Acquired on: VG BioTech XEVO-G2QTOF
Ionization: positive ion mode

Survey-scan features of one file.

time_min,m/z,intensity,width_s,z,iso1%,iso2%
10.99,421.350,1.4e3,2,-,-,-
10.99,633.415,1.4e3,2,1,50,-
10.99,645.412,1.3e3,1,-,-,-
10.99,510.426,1.1e3,1,-,-,-
10.99,378.267,1.0e3,0,-,-,-
10.99,167.106,1.6e3,2,1,20,-
10.99,459.310,1.4e3,1,-,-,-
10.99,663.430,1.0e3,1,1,30,27
10.99,167.086,1.4e3,2,-,-,-
10.99,381.243,1.2e3,3,-,-,-
11.00,597.399,9.4e2,1,-,-,-
11.00,510.436,1.6e3,2,1,39,-
11.00,466.409,2.4e3,4,1,30,-
11.00,422.383,1.6e3,3,1,29,-
11.00,377.325,1.4e3,3,-,-,-
11.00,188.957,9.7e2,4,-,-,-
11.01,635.411,9.7e2,1,-,-,-
11.01,231.102,3.6e3,2,1,20,-
11.01,263.236,1.8e3,2,-,-,-
11.02,503.333,1.3e3,4,1,29,-
11.02,245.225,9.9e2,2,-,-,-
11.02,287.164,4.5e3,4,1,20,-
11.02,279.092,1.2e3,5,-,-,-
11.02,378.263,3.3e3,3,1,22,3
11.02,231.138,3.0e3,2,1,17,-
11.02,144.982,1.2e3,16,-,-,-
11.02,288.167,1.2e3,2,-,-,-
11.03,510.431,1.3e3,1,-,-,-
11.03,259.169,1.8e4,3,1,22,3
11.03,383.217,2.4e3,1,-,-,-
11.03,637.305,1.1e3,1,-,-,-
11.03,408.299,1.1e3,3,-,-,-
11.04,185.096,6.8e3,4,1,13,-
11.04,361.237,2.6e4,4,1,28,5
11.04,503.329,1.0e3,1,-,-,-
11.04,399.192,2.7e4,3,1,26,13
11.04,406.294,2.1e4,4,1,29,-
11.04,383.219,2.5e3,1,-,-,-
11.05,129.070,3.8e3,3,-,-,-
11.05,510.436,1.2e3,3,-,-,-
11.06,188.957,1.1e3,8,-,-,-
11.06,503.336,1.1e3,2,-,-,-
11.06,260.173,1.8e3,2,1,14,-
11.07,459.306,1.2e3,3,-,-,-
11.07,231.101,1.1e3,3,-,-,-
11.08,279.095,9.7e2,2,-,-,-
11.09,338.342,1.1e3,4,-,-,-
11.11,263.144,1.4e3,2,-,-,-
11.11,235.147,2.7e3,2,-,-,-
11.11,337.215,2.8e3,2,1,32,-
11.11,375.172,1.7e3,1,-,-,-
11.12,260.169,1.0e3,1,-,-,-
11.12,287.165,1.0e3,3,-,-,-
11.13,256.263,1.5e4,2,1,17,-
11.13,659.217,1.1e3,1,-,-,-
11.13,375.169,1.0e3,1,-,-,-
11.13,599.412,1.9e3,2,1,35,16
11.13,205.101,1.5e3,3,-,-,-
11.14,599.400,1.0e3,1,-,-,-
11.15,621.270,5.0e4,2,1,42,11
11.15,1241.532,4.5e3,2,1,80,-
11.15,659.225,4.3e3,3,1,38,17
11.15,1279.484,1.7e3,1,-,-,-
11.16,1243.526,1.3e3,1,-,-,-
11.16,1280.490,9.9e2,1,-,-,-
11.16,270.279,2.1e3,2,-,-,-
11.16,620.262,6.6e3,4,-,-,-
11.17,401.190,1.0e3,2,-,-,-
11.17,362.239,1.2e3,1,-,-,-
11.18,282.279,1.4e4,2,1,22,3
11.18,265.252,1.7e3,2,1,14,-
11.19,279.092,1.4e3,8,-,-,-
11.19,641.296,1.1e3,2,1,34,-
11.19,282.222,5.5e3,2,1,20,-
11.19,407.300,2.2e3,3,1,29,-
11.19,371.101,1.5e3,2,-,-,-
11.19,575.104,1.4e3,2,-,-,-
11.19,401.198,9.4e2,2,-,-,-
11.20,283.222,9.8e2,1,1,16,-
11.20,371.098,1.4e3,1,-,-,-
11.20,622.281,1.1e3,1,-,-,-
11.20,623.282,9.6e2,1,-,-,-
11.21,621.265,1.1e3,2,-,-,-
11.21,600.413,3.8e3,2,1,18,4
11.22,599.409,6.9e3,3,-,-,-
11.22,381.244,9.6e2,4,-,-,-
11.22,637.266,1.1e3,2,1,39,-
11.22,661.413,1.0e3,2,-,-,-
11.23,593.275,4.6e4,2,1,41,11
11.23,631.232,3.3e3,2,-,-,-
11.23,592.268,8.5e3,3,-,-,-
11.23,591.260,1.1e3,1,-,-,-
11.24,632.236,1.5e3,2,-,-,-
11.24,149.930,1.1e3,8,-,-,-
11.25,407.297,1.6e3,2,1,17,-
11.27,361.230,1.0e3,1,-,-,-
11.30,599.409,7.4e3,3,1,43,-
11.30,662.411,1.1e3,2,-,-,-
11.30,615.403,1.7e3,2,-,-,-
11.31,451.285,1.2e3,2,-,-,-
11.31,181.122,1.3e3,2,-,-,-
11.31,593.261,1.1e3,1,-,-,-
11.31,479.279,2.5e3,3,-,-,-
11.31,661.410,2.3e3,2,-,-,-
11.32,399.192,2.7e3,9,1,22,-
11.33,436.399,1.4e3,2,-,-,-
11.34,279.094,1.4e3,3,-,-,-
11.35,338.342,1.3e3,3,-,-,-
11.36,361.237,1.2e3,6,-,-,-
11.36,188.958,1.1e3,13,-,-,-
11.37,190.957,1.0e3,27,-,-,-
11.39,479.277,1.4e3,1,-,-,-
11.40,661.411,2.4e3,2,1,40,-
11.40,599.409,7.5e3,3,1,50,12
11.40,479.279,1.7e3,1,-,-,-
11.40,381.242,1.5e3,4,-,-,-
11.40,181.123,9.9e2,3,-,-,-
11.41,615.403,1.7e3,2,-,-,-
11.42,615.413,1.1e3,2,-,-,-
11.42,361.236,1.1e3,3,1,31,-
11.45,279.093,1.3e3,5,1,18,-
11.46,568.418,1.0e3,1,-,-,-
11.46,567.420,3.0e3,2,-,-,-
11.47,646.235,1.2e3,1,-,-,-
11.47,645.247,8.6e3,4,1,46,-
11.47,1252.510,1.1e3,1,-,-,-
11.47,656.273,9.8e2,1,-,-,-
11.48,622.287,1.8e3,1,-,-,-
11.48,640.284,1.3e3,2,1,25,-
11.48,609.298,1.8e4,3,-,-,-
11.48,656.280,1.7e3,3,-,-,-
11.48,1251.530,4.5e3,2,-,-,-
11.48,651.282,1.5e3,2,1,41,-
11.48,1212.561,1.2e3,2,-,-,-
11.49,607.292,1.8e5,2,1,40,-
11.49,1213.574,1.5e4,2,1,81,40
11.49,610.300,3.3e3,2,1,18,-
11.49,623.284,2.2e3,3,-,-,-
11.49,606.284,8.9e3,4,-,-,-
11.49,622.279,3.2e3,2,-,-,-
11.49,621.271,9.6e2,2,-,-,-
11.49,655.276,3.8e3,2,-,-,-
11.49,639.281,2.9e3,2,-,-,-
11.49,638.272,1.3e3,2,-,-,-
11.49,1252.534,3.6e3,3,1,57,-
11.50,647.250,1.8e3,3,-,-,-
11.52,284.294,2.4e3,1,-,-,-
11.52,310.311,3.5e3,2,1,23,-
11.59,406.295,2.4e3,13,-,-,-
11.60,399.193,2.6e3,10,-,-,-
11.60,188.958,1.2e3,14,1,6,-
11.61,361.237,1.0e3,8,-,-,-
11.63,429.239,1.4e3,3,-,-,-
11.63,606.289,9.8e2,2,-,-,-
11.63,391.287,1.1e3,2,-,-,-
11.63,391.283,1.0e3,2,1,30,-
11.64,279.092,1.2e3,4,-,-,-
11.65,897.610,1.0e3,1,-,-,-
11.66,853.570,1.4e3,1,-,-,-
11.66,898.592,9.9e2,2,1,47,12
11.67,279.094,1.2e3,5,-,-,-
11.67,853.558,1.7e3,0,1,53,28
11.67,897.587,1.5e3,3,-,-,-
11.67,809.536,1.2e3,2,-,-,-
11.69,765.516,1.4e3,1,-,-,-
11.69,809.550,1.0e3,1,-,-,-
11.70,765.523,2.1e3,1,-,-,-
11.70,788.462,1.0e3,1,-,-,-
11.70,279.096,1.3e3,1,-,-,-
11.71,785.460,1.6e4,4,-,-,-
11.71,794.576,1.5e3,1,-,-,-
11.71,848.586,1.5e3,3,1,43,11
11.72,765.532,5.2e3,3,1,29,-
11.72,786.464,8.0e3,4,1,48,-
11.72,760.423,1.6e3,1,-,-,-
11.72,793.566,6.1e3,3,1,31,-
11.72,719.376,1.9e3,4,-,-,-
11.72,585.452,1.3e4,3,1,38,8
11.72,834.558,1.1e3,1,-,-,-
11.72,834.574,1.8e3,3,1,52,-
11.73,764.531,9.0e3,3,-,-,-
11.73,335.258,1.2e3,3,1,31,14
11.73,686.446,1.1e3,2,1,35,-
11.73,792.562,1.2e4,3,-,-,-
11.73,788.472,1.3e3,2,-,-,-
11.73,726.476,1.1e3,3,-,-,-
11.73,766.515,2.4e3,1,-,-,-
11.74,766.538,1.6e3,1,1,38,-
11.74,760.415,1.0e3,4,-,-,-
11.74,794.581,9.6e2,1,-,-,-
11.75,738.479,1.1e3,4,-,-,-
11.75,759.407,2.6e3,5,-,-,-
11.75,741.346,1.1e3,3,-,-,-
11.76,679.345,1.5e3,3,-,-,-
11.76,607.293,1.1e3,3,-,-,-
11.77,787.450,1.1e3,1,-,-,-
11.77,586.463,1.0e3,1,-,-,-
11.78,399.191,1.6e3,2,-,-,-
11.78,188.957,1.3e3,12,-,-,-
11.81,399.193,2.0e3,15,-,-,-
11.81,190.958,1.2e3,7,-,-,-
11.85,149.931,1.1e3,9,-,-,-
11.86,361.237,9.8e2,6,-,-,-
11.86,279.094,1.3e3,11,-,-,-
11.91,279.094,1.2e3,3,-,-,-
11.96,338.342,2.2e4,3,1,28,5
11.97,321.315,1.8e3,3,1,26,-
11.97,361.237,1.1e3,11,-,-,-
11.98,190.957,1.1e3,10,-,-,-
12.01,279.094,1.6e3,6,-,-,-
12.02,611.190,1.1e3,1,-,-,-
12.03,188.958,1.2e3,27,-,-,-
12.03,821.597,1.2e3,2,-,-,-
12.04,792.568,1.4e3,1,-,-,-
12.04,639.215,9.9e2,2,-,-,-
12.04,787.469,2.0e3,3,-,-,-
12.04,820.593,2.2e3,3,-,-,-
12.04,792.562,2.5e3,3,-,-,-
12.04,788.464,9.8e2,0,-,-,-
12.05,813.492,5.4e3,4,1,51,-
12.05,787.444,1.5e3,0,-,-,-
12.05,610.184,2.7e3,6,1,60,-
12.05,613.483,2.6e3,3,1,53,-
12.05,793.559,1.2e3,2,1,49,-
12.05,638.215,1.5e3,5,-,-,-
12.06,631.113,1.0e3,5,1,65,66
12.06,190.956,1.1e3,3,-,-,-
12.06,612.185,1.3e3,5,-,-,-
12.07,787.445,1.2e3,1,-,-,-
12.07,792.547,1.0e3,1,-,-,-
12.08,814.487,1.3e3,1,-,-,-
12.11,144.982,1.1e3,9,-,-,-
12.12,190.957,1.1e3,4,-,-,-
12.12,188.959,1.1e3,2,-,-,-
12.17,361.238,1.0e3,5,-,-,-
12.19,406.295,2.7e3,35,-,-,-
12.20,361.237,1.1e3,1,1,22,-
12.21,190.958,1.2e3,4,-,-,-
12.23,361.235,1.0e3,1,1,23,-
12.25,190.958,1.2e3,16,-,-,-
12.26,361.239,9.7e2,7,-,-,-
12.39,361.239,9.9e2,7,-,-,-
12.40,279.094,1.3e3,4,-,-,-
12.42,406.295,2.3e3,3,-,-,-
12.45,196.064,1.1e3,3,-,-,-
12.49,279.094,1.5e3,7,-,-,-
12.50,190.958,1.1e3,6,-,-,-
12.51,149.931,9.9e2,9,-,-,-
12.51,147.931,1.2e3,6,-,-,-
12.53,188.958,1.2e3,10,-,-,-
12.56,102.128,2.4e3,4,1,9,-
12.57,144.983,1.3e4,4,-,-,-
12.58,146.981,6.3e3,4,1,5,2
12.58,204.020,1.3e3,2,-,-,-
12.58,232.015,1.6e3,4,-,-,-
12.58,103.956,1.3e3,3,1,5,53
12.65,279.094,1.2e3,4,-,-,-
12.67,406.296,2.5e3,8,-,-,-
12.70,279.095,1.4e3,5,-,-,-
12.74,232.015,1.2e3,5,-,-,-
12.74,188.959,1.0e3,3,-,-,-
12.74,400.198,9.5e2,3,-,-,-
12.75,399.194,3.6e3,4,1,29,-
12.76,103.956,1.1e3,3,-,-,-
12.76,975.548,3.3e3,1,1,65,32
12.76,284.913,2.2e3,1,-,-,-
12.76,243.885,1.6e3,1,-,-,-
12.76,947.520,1.3e3,1,-,-,-
12.76,286.908,1.0e3,0,-,-,-
12.76,145.985,9.6e2,2,-,-,-
12.76,182.022,1.0e3,1,-,-,-
12.76,184.987,5.6e4,1,1,8,41
12.76,111.021,4.0e4,1,-,-,-
12.76,139.989,3.5e4,1,-,-,-
12.76,140.996,2.2e4,1,-,-,-
12.76,112.019,1.8e4,1,-,-,-
12.76,141.984,1.6e4,1,-,-,-
12.76,143.960,1.1e4,1,1,7,42
12.76,142.991,9.2e3,1,1,11,-
12.76,90.508,7.4e3,1,-,-,-
12.76,111.522,4.8e3,1,-,-,-
12.76,954.611,4.1e3,1,1,61,15
12.76,188.980,3.8e3,1,-,-,-
12.76,975.544,3.7e3,1,1,57,29
12.76,99.970,3.3e3,1,-,-,-
12.76,125.973,3.0e3,1,-,-,-
12.76,91.506,2.9e3,1,-,-,-
12.76,112.520,2.7e3,1,-,-,-
12.76,143.982,2.6e3,1,-,-,-
12.76,187.983,2.5e3,1,-,-,-
12.76,959.573,2.4e3,1,1,48,-
12.76,98.962,2.1e3,0,-,-,-
12.76,302.899,1.9e3,1,1,14,41
12.76,131.534,1.8e3,1,-,-,-
12.76,101.965,1.5e3,0,-,-,-
12.76,127.969,1.3e3,1,-,-,-
12.76,365.110,1.2e3,1,-,-,-
12.76,165.990,1.2e3,1,-,-,-
12.76,196.065,5.5e3,1,-,-,-
12.76,113.017,2.9e3,1,-,-,-
12.76,116.071,1.3e3,1,-,-,-
12.76,234.021,1.2e3,1,-,-,-
12.76,954.642,1.2e3,1,-,-,-
12.76,202.998,9.6e2,1,-,-,-
12.77,178.991,2.2e3,2,-,-,-
12.77,337.149,1.2e3,2,-,-,-
12.77,497.765,1.2e3,1,-,-,-
12.77,224.990,1.0e3,1,-,-,-
12.77,660.369,1.0e3,1,-,-,-
12.77,335.256,1.0e3,1,1,31,-
12.77,613.487,2.9e3,1,1,39,10
12.77,137.965,1.6e3,3,-,-,-
12.77,223.990,4.6e3,2,-,-,-
12.77,182.963,3.3e3,2,-,-,-
12.77,335.153,2.9e3,2,-,-,-
12.77,354.932,1.0e3,1,-,-,-
12.77,497.260,2.0e3,2,-,-,-
12.78,498.261,1.4e3,1,1,31,-
12.78,181.988,9.7e2,2,-,-,-
12.78,659.366,2.7e3,2,-,-,-
12.78,293.886,1.4e3,1,-,-,-
12.78,195.994,1.4e3,3,-,-,-
12.78,291.891,1.9e3,2,-,-,-
12.78,156.991,2.4e3,2,-,-,-
12.78,115.965,1.4e3,2,-,-,-
12.78,158.986,9.8e2,2,-,-,-
12.85,223.989,1.5e3,2,-,-,-
12.89,354.840,1.1e3,2,-,-,-
12.90,282.911,2.8e3,4,-,-,-
12.90,254.916,2.2e3,3,-,-,-
12.90,253.909,9.5e2,2,-,-,-
12.92,241.885,3.1e3,4,-,-,-
12.94,154.990,3.5e3,14,-,-,-
12.96,110.020,2.7e3,8,-,-,-
12.98,186.957,3.8e3,25,-,-,-
12.98,199.988,1.3e3,9,-,-,-
12.98,89.507,1.0e3,7,-,-,-
13.00,182.985,5.2e3,23,-,-,-
13.00,130.967,3.9e3,22,-,-,-
13.01,158.962,9.5e3,25,1,10,-
13.01,169.977,2.9e3,14,-,-,-
13.02,171.993,1.9e3,10,-,-,-
13.05,128.951,2.7e3,26,1,5,-
13.15,159.962,9.5e2,1,-,-,-
13.16,113.964,2.4e3,29,1,15,-
13.22,169.978,1.5e3,6,-,-,-
13.28,141.959,5.1e3,58,1,7,-
13.32,169.977,1.3e3,4,-,-,-
13.64,128.951,1.2e3,7,1,9,-
13.79,182.985,1.5e3,8,-,-,-
13.83,135.945,9.7e2,13,-,-,-
14.01,135.945,1.0e3,18,-,-,-
14.08,163.940,9.6e2,7,-,-,-
14.33,186.957,1.2e3,4,-,-,-
14.38,163.940,9.4e2,1,-,-,-
14.78,186.956,1.2e3,5,-,-,-
